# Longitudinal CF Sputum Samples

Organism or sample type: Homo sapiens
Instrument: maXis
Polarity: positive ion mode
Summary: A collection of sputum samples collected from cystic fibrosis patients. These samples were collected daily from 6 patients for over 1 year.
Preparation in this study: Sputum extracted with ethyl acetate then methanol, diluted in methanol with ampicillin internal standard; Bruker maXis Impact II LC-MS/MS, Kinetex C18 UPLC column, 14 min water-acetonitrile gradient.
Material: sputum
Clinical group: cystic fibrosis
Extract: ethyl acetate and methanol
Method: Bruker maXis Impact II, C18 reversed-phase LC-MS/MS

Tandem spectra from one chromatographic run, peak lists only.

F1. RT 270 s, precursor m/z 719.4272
<pre>
246.0908 = 417
341.2142 = 102
358.2164 = 243
359.1734 = 783
360.1815 = 133
440.2826 = 214
458.2393 = 187
471.2962 = 251
472.2574 = 828
473.2631 = 133
543.3286 = 200
554.3011 = 146
570.3625 = 125
571.3239 = 999
572.3330 = 244
717.4167 = 665
717.7333 = 452
719.4274 = 594
</pre>

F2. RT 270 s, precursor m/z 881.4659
<pre>
231.1686 = 195
383.7379 = 151
588.2999 = 156
601.3325 = 228
651.2996 = 193
714.8824 = 141
717.3106 = 159
742.7482 = 148
830.4003 = 187
839.6716 = 144
858.8559 = 143
872.3834 = 159
876.6498 = 171
878.4362 = 211
878.9583 = 157
879.4363 = 368
879.4835 = 390
881.4667 = 999
</pre>

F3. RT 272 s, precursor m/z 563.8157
<pre>
86.0951 = 572
120.0801 = 533
159.0903 = 714
166.0838 = 742
173.1283 = 494
197.1289 = 557
201.1205 = 546
215.1367 = 583
229.1492 = 636
230.0767 = 438
243.1278 = 431
255.1708 = 490
312.1553 = 420
351.6996 = 455
379.2423 = 381
397.2411 = 999
399.2425 = 496
407.2321 = 418
</pre>

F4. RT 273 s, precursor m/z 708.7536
<pre>
129.1014 = 726
186.1231 = 795
219.1363 = 925
229.1181 = 747
299.2057 = 752
341.2146 = 494
342.2015 = 667
404.2495 = 744
405.2503 = 577
455.2851 = 731
577.3096 = 639
577.8107 = 530
619.8567 = 749
633.8589 = 523
635.7166 = 526
636.0421 = 999
636.3755 = 517
702.4019 = 599
</pre>

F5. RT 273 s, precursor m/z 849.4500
<pre>
147.1210 = 121
189.1215 = 112
217.1335 = 143
300.1951 = 129
574.2950 = 177
575.2915 = 139
598.3093 = 116
683.3054 = 110
800.8478 = 122
803.3881 = 124
808.0052 = 194
816.4727 = 125
846.1069 = 178
846.4590 = 229
846.9514 = 218
847.0671 = 127
847.4444 = 261
849.4529 = 999
</pre>

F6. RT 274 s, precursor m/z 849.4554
<pre>
189.1219 = 82
245.1328 = 92
300.1960 = 121
364.1613 = 72
475.2521 = 124
552.3441 = 80
574.2974 = 254
575.3005 = 93
687.3704 = 84
784.4075 = 127
791.4208 = 78
807.9913 = 84
815.4618 = 99
840.9534 = 69
846.4478 = 109
846.9581 = 96
847.4446 = 109
849.4568 = 999
</pre>

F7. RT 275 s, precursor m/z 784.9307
<pre>
86.0959 = 219
186.1254 = 243
201.1064 = 196
214.1182 = 416
227.1746 = 212
279.1713 = 999
313.1851 = 913
341.2169 = 608
554.3165 = 383
589.3091 = 390
589.8139 = 285
595.8367 = 258
645.8500 = 363
646.3489 = 209
702.3800 = 248
702.9042 = 385
782.7341 = 378
783.3951 = 396
</pre>

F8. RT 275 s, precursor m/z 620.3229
<pre>
110.0713 = 128
120.0809 = 159
129.1055 = 123
173.1246 = 150
207.1124 = 999
208.1190 = 127
227.1742 = 96
235.1080 = 625
236.1151 = 155
245.1313 = 97
302.1511 = 201
334.1724 = 143
417.2465 = 106
438.2293 = 168
554.7764 = 105
564.3128 = 353
565.3171 = 121
620.3312 = 231
</pre>

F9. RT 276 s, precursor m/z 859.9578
<pre>
260.1086 = 244
543.2973 = 131
678.3731 = 115
679.0490 = 117
730.3910 = 126
731.4026 = 104
747.0560 = 100
782.4375 = 109
790.0103 = 102
819.4462 = 102
843.3637 = 175
856.4415 = 130
856.4983 = 176
857.4492 = 105
857.9516 = 376
858.3546 = 151
858.4166 = 127
859.9554 = 999
</pre>

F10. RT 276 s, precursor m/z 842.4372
<pre>
120.0826 = 221
141.1023 = 141
158.0599 = 144
229.1596 = 209
276.1359 = 241
389.2115 = 152
401.2121 = 154
440.2186 = 162
539.2813 = 195
638.3297 = 166
677.3466 = 158
759.8954 = 182
760.3951 = 152
834.4362 = 201
839.4646 = 339
839.9496 = 594
840.4441 = 285
842.4381 = 999
</pre>

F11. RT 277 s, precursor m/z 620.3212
<pre>
120.0759 = 181
166.0836 = 249
187.1447 = 238
201.1258 = 147
207.1119 = 992
229.1475 = 192
235.1066 = 999
236.1066 = 151
329.1484 = 332
334.1770 = 216
341.2168 = 138
392.2386 = 133
417.2387 = 157
503.2694 = 190
563.2487 = 231
564.3107 = 386
565.3031 = 219
620.3270 = 510
</pre>

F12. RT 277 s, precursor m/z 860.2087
<pre>
201.1209 = 179
229.1199 = 122
373.1900 = 117
593.0174 = 119
621.0173 = 112
625.3053 = 247
635.7126 = 156
677.3410 = 136
788.4642 = 105
826.1569 = 132
831.3557 = 125
855.4451 = 170
857.1987 = 128
857.4687 = 214
857.8046 = 116
858.4180 = 182
858.4821 = 228
860.2118 = 999
</pre>

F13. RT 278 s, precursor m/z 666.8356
<pre>
86.0982 = 148
129.1041 = 163
136.0769 = 164
173.1295 = 999
201.0864 = 120
201.1225 = 661
202.0817 = 112
213.0869 = 215
215.1389 = 176
229.1523 = 151
312.1539 = 152
326.2466 = 110
372.2011 = 168
425.2458 = 166
428.2838 = 274
443.2479 = 500
507.7692 = 126
591.3478 = 183
</pre>

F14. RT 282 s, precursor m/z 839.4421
<pre>
120.0823 = 249
166.0828 = 261
169.1025 = 307
381.1790 = 325
382.1731 = 257
440.2191 = 432
511.2904 = 382
539.2803 = 429
540.2803 = 234
571.3071 = 235
626.3271 = 238
696.3575 = 223
701.3669 = 250
708.3848 = 264
757.4096 = 225
826.4330 = 240
831.4293 = 295
839.4432 = 999
</pre>

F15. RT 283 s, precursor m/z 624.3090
<pre>
110.0746 = 45
159.0892 = 48
185.1643 = 252
186.1641 = 44
213.1581 = 75
229.1507 = 50
247.1096 = 999
248.1125 = 129
249.1087 = 48
414.1789 = 43
550.7821 = 60
604.3043 = 45
622.0295 = 114
624.3112 = 54
</pre>

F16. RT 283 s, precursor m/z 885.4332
<pre>
120.0809 = 67
177.0833 = 83
204.0876 = 59
229.1512 = 155
263.1297 = 60
349.1505 = 132
363.1479 = 121
703.8436 = 83
796.8879 = 70
797.4114 = 95
813.4208 = 66
823.9104 = 83
832.4326 = 166
832.8978 = 104
843.3948 = 59
876.4094 = 110
881.5015 = 61
885.4271 = 999
</pre>

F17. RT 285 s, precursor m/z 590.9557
<pre>
86.0975 = 199
120.0804 = 167
121.0836 = 94
185.1679 = 113
197.1492 = 95
201.1224 = 194
212.1035 = 192
229.1174 = 449
230.0785 = 120
325.1880 = 199
331.1389 = 128
341.2130 = 139
342.2014 = 999
343.2101 = 173
349.1472 = 140
441.2737 = 298
442.2665 = 521
443.2809 = 99
</pre>

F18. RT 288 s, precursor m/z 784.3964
<pre>
120.0790 = 212
187.1418 = 121
215.1338 = 157
216.1412 = 122
263.1370 = 189
276.1155 = 197
347.1506 = 132
449.2191 = 117
472.2391 = 137
563.2375 = 123
624.8203 = 175
625.3199 = 180
647.3425 = 223
657.3431 = 164
739.8729 = 143
782.5006 = 290
782.6553 = 119
784.3938 = 999
</pre>

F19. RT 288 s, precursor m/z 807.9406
<pre>
229.1550 = 999
230.1574 = 165
328.1653 = 57
328.2204 = 77
392.7201 = 52
630.3334 = 67
644.3267 = 103
644.8295 = 123
645.3420 = 74
671.3557 = 53
693.8667 = 90
694.3694 = 139
774.7477 = 51
803.2650 = 54
805.3951 = 50
805.4408 = 91
806.4093 = 74
807.9453 = 112
</pre>

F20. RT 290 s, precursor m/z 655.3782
<pre>
120.0816 = 504
129.1005 = 254
166.0856 = 330
201.1236 = 610
212.1046 = 550
229.1157 = 235
229.1521 = 338
246.0916 = 496
325.1837 = 232
329.1574 = 263
359.1737 = 999
442.2661 = 679
443.2598 = 274
472.2593 = 803
509.2679 = 318
543.3330 = 230
571.3228 = 664
572.3273 = 264
</pre>

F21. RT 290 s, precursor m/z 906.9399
<pre>
136.0742 = 82
229.1546 = 125
338.0869 = 79
366.1413 = 105
425.2761 = 243
426.1884 = 91
486.2382 = 147
578.6628 = 83
654.3533 = 121
682.3522 = 999
683.3651 = 212
698.5093 = 79
902.9942 = 99
904.0947 = 100
904.4808 = 80
904.6919 = 84
905.4145 = 83
906.9288 = 540
</pre>

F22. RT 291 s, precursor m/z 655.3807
<pre>
212.1026 = 330
227.1745 = 178
229.1528 = 419
246.0893 = 309
325.1873 = 311
341.2175 = 173
359.1731 = 999
440.2813 = 177
442.2634 = 910
443.2632 = 272
444.2659 = 191
458.2427 = 281
472.2535 = 584
509.2665 = 254
543.3302 = 200
554.2975 = 178
571.3237 = 829
572.3258 = 303
</pre>

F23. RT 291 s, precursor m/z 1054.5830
<pre>
355.2389 = 58
413.2327 = 84
419.2318 = 72
484.2717 = 55
490.3056 = 78
518.2966 = 316
519.2986 = 98
631.3843 = 161
632.3799 = 107
647.3435 = 157
732.4255 = 70
733.4233 = 58
760.4252 = 358
761.4274 = 160
762.4382 = 61
923.4827 = 290
924.4910 = 180
1054.5817 = 999
</pre>

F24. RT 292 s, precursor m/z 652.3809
<pre>
120.0799 = 202
166.0840 = 279
212.1045 = 445
228.1392 = 209
229.1533 = 850
243.1360 = 414
246.0912 = 376
325.1892 = 692
359.1776 = 748
440.2892 = 396
442.2665 = 982
458.2485 = 280
472.2567 = 948
473.2617 = 319
509.2698 = 453
543.3289 = 245
571.3262 = 999
572.3249 = 385
</pre>

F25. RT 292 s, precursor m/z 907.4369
<pre>
189.1310 = 71
229.1513 = 91
246.0997 = 70
347.1559 = 87
470.2083 = 69
682.3669 = 195
683.3683 = 65
720.3639 = 79
765.7603 = 80
797.6896 = 75
799.1551 = 65
805.3386 = 94
842.4514 = 83
853.3666 = 76
862.3820 = 123
896.7336 = 65
905.3774 = 76
907.4296 = 999
</pre>

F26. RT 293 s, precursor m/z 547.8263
<pre>
120.0774 = 51
159.0882 = 47
173.1290 = 220
183.1513 = 64
229.1171 = 45
229.1543 = 999
230.1535 = 119
261.1604 = 55
286.1366 = 51
300.1748 = 48
383.1883 = 46
399.6840 = 57
410.2835 = 49
439.2444 = 45
439.2823 = 79
440.2438 = 94
468.2448 = 93
490.2216 = 123
</pre>

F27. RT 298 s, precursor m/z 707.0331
<pre>
86.0969 = 135
120.0812 = 88
159.0943 = 97
166.0858 = 289
184.0729 = 126
215.1374 = 104
218.0939 = 93
229.1210 = 82
229.1525 = 999
229.1852 = 93
243.1324 = 143
246.0890 = 265
279.1678 = 182
345.1593 = 138
373.1895 = 134
410.1850 = 102
483.7271 = 91
573.8221 = 135
</pre>

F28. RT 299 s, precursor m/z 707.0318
<pre>
86.0917 = 46
120.0813 = 119
129.1031 = 47
166.0852 = 66
185.1669 = 57
218.0945 = 90
229.1546 = 999
230.1567 = 163
243.1322 = 239
244.1371 = 49
246.0926 = 108
261.1428 = 97
279.1800 = 57
300.1945 = 101
342.1947 = 48
345.1611 = 75
373.1838 = 105
517.2917 = 62
</pre>

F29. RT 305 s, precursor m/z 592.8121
<pre>
86.0966 = 387
120.0823 = 142
129.1008 = 175
136.0763 = 245
172.1145 = 262
201.1248 = 216
203.0977 = 196
215.1370 = 194
217.1361 = 999
231.1026 = 157
240.1392 = 138
245.1282 = 343
268.1371 = 171
315.1667 = 242
447.2264 = 145
499.2790 = 204
527.7988 = 143
535.0558 = 140
</pre>

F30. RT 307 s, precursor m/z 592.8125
<pre>
110.0705 = 112
129.1054 = 98
172.1146 = 130
201.1185 = 108
203.1026 = 186
215.1343 = 131
217.1348 = 999
218.1389 = 145
231.1062 = 102
245.1286 = 145
266.1553 = 102
346.1720 = 134
397.2061 = 158
491.2790 = 110
528.3015 = 183
534.2727 = 207
541.8008 = 118
591.3043 = 123
</pre>

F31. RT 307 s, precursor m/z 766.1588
<pre>
120.0624 = 98
129.1052 = 80
159.0906 = 91
166.0826 = 120
200.1076 = 76
216.1435 = 76
229.1162 = 91
229.1580 = 100
243.1361 = 101
249.1476 = 79
530.2538 = 105
590.5214 = 78
637.1151 = 90
659.3533 = 109
688.3623 = 76
754.3952 = 80
762.1674 = 99
766.1575 = 999
</pre>

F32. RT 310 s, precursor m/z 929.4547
<pre>
229.1180 = 133
247.1216 = 86
260.1064 = 109
261.1084 = 97
339.2955 = 114
381.1190 = 82
396.1752 = 91
417.2441 = 91
502.2917 = 98
618.2684 = 97
656.5748 = 89
746.5657 = 116
877.4717 = 88
919.9427 = 115
926.5178 = 134
927.0055 = 168
927.4932 = 151
929.4556 = 999
</pre>

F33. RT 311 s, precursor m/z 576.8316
<pre>
136.0746 = 116
141.1013 = 104
155.1183 = 147
182.0871 = 98
200.1392 = 999
201.1209 = 124
225.1760 = 91
228.1296 = 280
356.1997 = 99
431.2296 = 133
451.2753 = 103
457.2599 = 104
491.8841 = 88
499.2251 = 128
552.3489 = 114
569.8666 = 114
574.7986 = 108
576.8320 = 111
</pre>

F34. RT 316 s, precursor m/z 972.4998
<pre>
86.0955 = 73
120.0777 = 58
201.0793 = 55
237.1315 = 61
253.1172 = 95
302.1331 = 999
382.1606 = 94
403.1789 = 210
404.1968 = 74
490.2163 = 111
603.2908 = 69
672.8067 = 68
754.8815 = 95
775.3551 = 80
847.4521 = 63
969.3209 = 55
969.9136 = 80
970.5500 = 89
</pre>

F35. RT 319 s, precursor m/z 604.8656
<pre>
127.0893 = 122
129.1012 = 93
175.0891 = 107
228.1337 = 156
229.1535 = 999
230.1617 = 140
260.1022 = 98
313.2212 = 133
341.2149 = 133
357.1722 = 140
358.1779 = 83
398.2436 = 151
470.2612 = 135
471.2645 = 83
483.3190 = 94
511.3198 = 135
539.3283 = 76
583.3279 = 87
</pre>

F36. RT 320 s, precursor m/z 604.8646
<pre>
86.0982 = 210
120.0797 = 139
138.0989 = 110
201.1239 = 122
228.1348 = 307
229.1531 = 999
230.1601 = 159
231.1632 = 110
244.0900 = 122
357.1735 = 150
370.2452 = 150
371.2382 = 110
398.2384 = 208
470.2577 = 218
510.2583 = 114
512.3229 = 149
525.6573 = 139
573.6144 = 115
</pre>

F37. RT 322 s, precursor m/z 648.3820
<pre>
229.1548 = 999
230.1594 = 196
231.1834 = 69
315.1697 = 114
344.1938 = 86
428.2500 = 98
467.2668 = 80
470.2565 = 145
471.2734 = 90
485.2789 = 111
512.2524 = 90
516.0027 = 73
570.3607 = 80
598.3529 = 133
599.3636 = 84
617.6587 = 75
623.8300 = 98
640.3622 = 105
</pre>

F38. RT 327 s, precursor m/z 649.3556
<pre>
86.0947 = 148
104.0520 = 164
172.1156 = 310
173.1230 = 237
203.1031 = 347
217.1373 = 999
218.1373 = 208
229.1538 = 669
230.1579 = 164
231.0974 = 170
245.1329 = 225
245.1867 = 175
315.1631 = 190
326.1668 = 145
581.9824 = 152
598.3494 = 147
625.8452 = 194
649.3488 = 172
</pre>

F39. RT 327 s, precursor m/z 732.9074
<pre>
120.0846 = 184
180.0754 = 104
184.0690 = 254
226.1547 = 116
339.2899 = 284
346.1429 = 106
359.2569 = 148
390.2458 = 105
545.8349 = 131
589.5452 = 106
590.5777 = 183
591.5733 = 185
624.9988 = 108
629.3609 = 128
684.5964 = 118
728.6494 = 194
729.1483 = 154
732.9001 = 999
</pre>

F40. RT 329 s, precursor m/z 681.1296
<pre>
86.0936 = 156
120.0815 = 186
199.1751 = 117
258.1434 = 999
259.1487 = 139
261.1551 = 114
343.2420 = 112
371.2327 = 260
372.2255 = 131
460.2495 = 232
497.2455 = 116
573.3358 = 240
574.3385 = 209
588.3212 = 130
610.3277 = 133
654.8383 = 108
672.4070 = 158
681.1310 = 336
</pre>

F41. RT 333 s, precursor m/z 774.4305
<pre>
132.1037 = 136
184.0715 = 521
242.1512 = 143
243.1328 = 999
244.1371 = 233
261.1464 = 146
355.2297 = 270
374.2311 = 228
375.2276 = 144
484.2757 = 333
586.9502 = 214
644.3639 = 246
647.3443 = 169
708.8771 = 380
709.3815 = 170
760.4227 = 274
761.4403 = 145
772.6092 = 233
</pre>

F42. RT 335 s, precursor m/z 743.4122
<pre>
86.0966 = 107
136.0797 = 111
159.0766 = 128
182.0820 = 306
184.0726 = 999
451.7842 = 94
605.5493 = 478
606.5455 = 108
676.5631 = 84
703.6116 = 96
731.3912 = 84
732.8968 = 85
739.1628 = 170
739.9212 = 94
740.4440 = 91
741.0690 = 91
741.2286 = 114
743.4103 = 886
</pre>

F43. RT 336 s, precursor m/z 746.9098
<pre>
145.0581 = 97
147.1094 = 84
182.0851 = 329
184.0727 = 999
258.1385 = 240
283.1313 = 334
605.5515 = 588
606.5516 = 386
719.5463 = 97
743.1539 = 108
743.4092 = 370
743.6666 = 339
743.9139 = 289
744.1682 = 128
744.5891 = 565
744.9118 = 87
745.1457 = 89
745.3729 = 125
</pre>

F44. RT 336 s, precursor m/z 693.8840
<pre>
86.0961 = 110
95.0885 = 87
129.1061 = 125
159.0713 = 81
215.1373 = 108
401.1963 = 96
459.2893 = 92
466.2719 = 141
466.7795 = 104
476.2963 = 101
542.2969 = 84
564.0759 = 77
589.3611 = 80
629.3411 = 171
665.0012 = 79
665.0380 = 156
684.9012 = 95
693.8839 = 999
</pre>

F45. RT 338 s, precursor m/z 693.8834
<pre>
83.0621 = 35
129.1021 = 50
136.0772 = 92
143.1236 = 37
364.2285 = 38
394.2070 = 36
466.2729 = 76
466.7731 = 42
500.7592 = 37
539.0541 = 35
562.2510 = 38
576.7324 = 43
577.9020 = 38
614.3312 = 36
629.3422 = 46
643.3525 = 37
688.3757 = 35
693.8830 = 999
</pre>

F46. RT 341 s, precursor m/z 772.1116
<pre>
86.0962 = 177
171.1130 = 95
184.0727 = 999
228.1294 = 109
229.1132 = 99
246.1417 = 174
359.2262 = 147
559.3208 = 97
569.3457 = 93
581.3004 = 88
637.3385 = 255
637.8431 = 115
638.3416 = 104
686.4202 = 141
750.4421 = 94
760.4219 = 105
770.6064 = 371
772.1072 = 121
</pre>

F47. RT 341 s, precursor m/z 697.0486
<pre>
86.0972 = 117
136.0753 = 134
197.1286 = 81
337.2668 = 87
466.2696 = 143
466.7821 = 107
488.2561 = 149
629.3313 = 85
672.3746 = 116
693.6329 = 353
693.8864 = 999
694.1313 = 703
694.3836 = 323
694.6310 = 301
694.8821 = 83
695.1433 = 85
695.2159 = 120
695.3715 = 104
</pre>

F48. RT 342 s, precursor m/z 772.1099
<pre>
86.0945 = 68
164.0083 = 59
184.0732 = 999
201.1225 = 52
229.1188 = 49
246.1451 = 197
247.1518 = 61
359.2282 = 174
430.2650 = 81
514.2633 = 90
556.3201 = 49
580.7928 = 79
637.3414 = 77
637.8451 = 87
684.4057 = 52
693.8807 = 100
750.4276 = 72
770.6053 = 317
</pre>

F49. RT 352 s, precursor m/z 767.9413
<pre>
184.0733 = 999
187.1416 = 121
202.0731 = 70
215.1364 = 95
237.1161 = 122
273.1622 = 82
308.6686 = 66
393.2257 = 70
403.1986 = 218
516.2756 = 152
517.2822 = 102
619.3824 = 112
650.3933 = 110
680.1055 = 70
688.7933 = 68
723.9122 = 73
724.4147 = 76
767.9422 = 385
</pre>

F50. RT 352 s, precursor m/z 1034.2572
<pre>
217.1180 = 999
218.1235 = 113
229.1516 = 188
235.0860 = 82
303.1309 = 77
330.2010 = 167
331.2048 = 114
407.2234 = 95
438.3325 = 86
588.7951 = 77
838.5276 = 100
842.2939 = 76
856.4695 = 82
896.5212 = 87
962.5785 = 130
1019.0293 = 101
1025.1853 = 85
1030.8040 = 104
</pre>

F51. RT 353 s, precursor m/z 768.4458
<pre>
86.1068 = 82
184.0713 = 999
187.1386 = 135
213.1622 = 62
223.1097 = 59
361.2757 = 90
504.2642 = 55
506.2984 = 83
516.2920 = 103
517.2867 = 75
586.5376 = 65
625.5120 = 57
627.5375 = 65
629.5463 = 58
649.9161 = 59
732.2222 = 87
742.7869 = 63
768.4424 = 282
</pre>

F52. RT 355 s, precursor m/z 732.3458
<pre>
104.0542 = 218
184.0728 = 999
269.1122 = 433
337.2742 = 203
339.2905 = 650
340.2937 = 348
362.1376 = 274
392.2893 = 198
425.2166 = 296
482.7004 = 203
512.2438 = 407
589.5701 = 185
590.5504 = 191
604.7720 = 227
605.2724 = 314
659.3157 = 797
660.3126 = 251
661.3106 = 290
</pre>

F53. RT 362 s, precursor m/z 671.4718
<pre>
129.1042 = 68
136.0743 = 91
138.0552 = 145
168.0702 = 114
184.0726 = 181
186.1233 = 207
204.0848 = 69
215.1385 = 62
244.1403 = 65
257.1263 = 74
264.2714 = 127
265.2697 = 76
323.1536 = 62
366.1341 = 87
548.4084 = 80
566.4294 = 185
567.4277 = 100
671.4724 = 999
</pre>

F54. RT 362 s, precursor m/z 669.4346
<pre>
129.1003 = 428
138.0553 = 519
168.0662 = 566
186.1196 = 286
204.0854 = 999
264.2707 = 171
277.1534 = 267
327.1426 = 249
349.2172 = 170
366.1373 = 203
397.1826 = 215
453.3512 = 252
548.4220 = 233
566.4299 = 621
567.4344 = 293
586.5278 = 161
630.6185 = 292
631.6312 = 239
</pre>

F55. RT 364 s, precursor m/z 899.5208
<pre>
229.1538 = 999
230.1603 = 175
357.1675 = 50
365.1772 = 54
400.2744 = 57
478.2937 = 51
586.3293 = 77
605.5471 = 66
609.3769 = 55
636.2772 = 60
640.3694 = 121
641.3914 = 52
649.3683 = 50
682.8891 = 49
735.4106 = 70
799.1927 = 63
834.7697 = 52
868.5099 = 115
</pre>

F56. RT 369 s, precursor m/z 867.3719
<pre>
437.1936 = 47
453.1664 = 999
454.1699 = 256
455.1654 = 118
</pre>

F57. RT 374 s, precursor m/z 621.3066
<pre>
133.1041 = 70
136.0766 = 140
150.0507 = 75
169.1367 = 73
203.1769 = 108
214.9676 = 80
249.1667 = 71
250.1747 = 81
269.2354 = 119
277.1452 = 100
335.2209 = 119
361.2735 = 999
362.2806 = 92
405.7187 = 76
437.1912 = 139
568.7531 = 79
585.2862 = 68
621.3134 = 77
</pre>

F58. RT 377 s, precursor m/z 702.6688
<pre>
126.0534 = 42
184.0723 = 999
255.0966 = 135
273.1075 = 100
279.2688 = 52
337.2710 = 45
339.2879 = 565
340.2919 = 139
364.2627 = 164
386.1901 = 51
512.2414 = 83
515.2299 = 73
561.5229 = 61
563.5429 = 41
659.3106 = 99
660.2997 = 43
</pre>

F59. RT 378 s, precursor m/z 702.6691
<pre>
184.0726 = 999
185.0737 = 61
255.0944 = 44
337.2728 = 76
339.2871 = 475
340.2871 = 70
364.2580 = 130
515.2358 = 47
561.5148 = 70
562.5329 = 71
563.5338 = 89
659.3104 = 61
</pre>

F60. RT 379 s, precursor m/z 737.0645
<pre>
136.0742 = 700
161.0911 = 322
172.0683 = 319
184.0729 = 999
243.1055 = 415
249.1567 = 579
277.1532 = 791
332.1548 = 471
348.1901 = 556
356.2039 = 317
403.1901 = 471
516.2737 = 319
518.2947 = 397
569.3168 = 299
595.8213 = 571
631.3801 = 342
645.3241 = 349
734.5644 = 353
</pre>
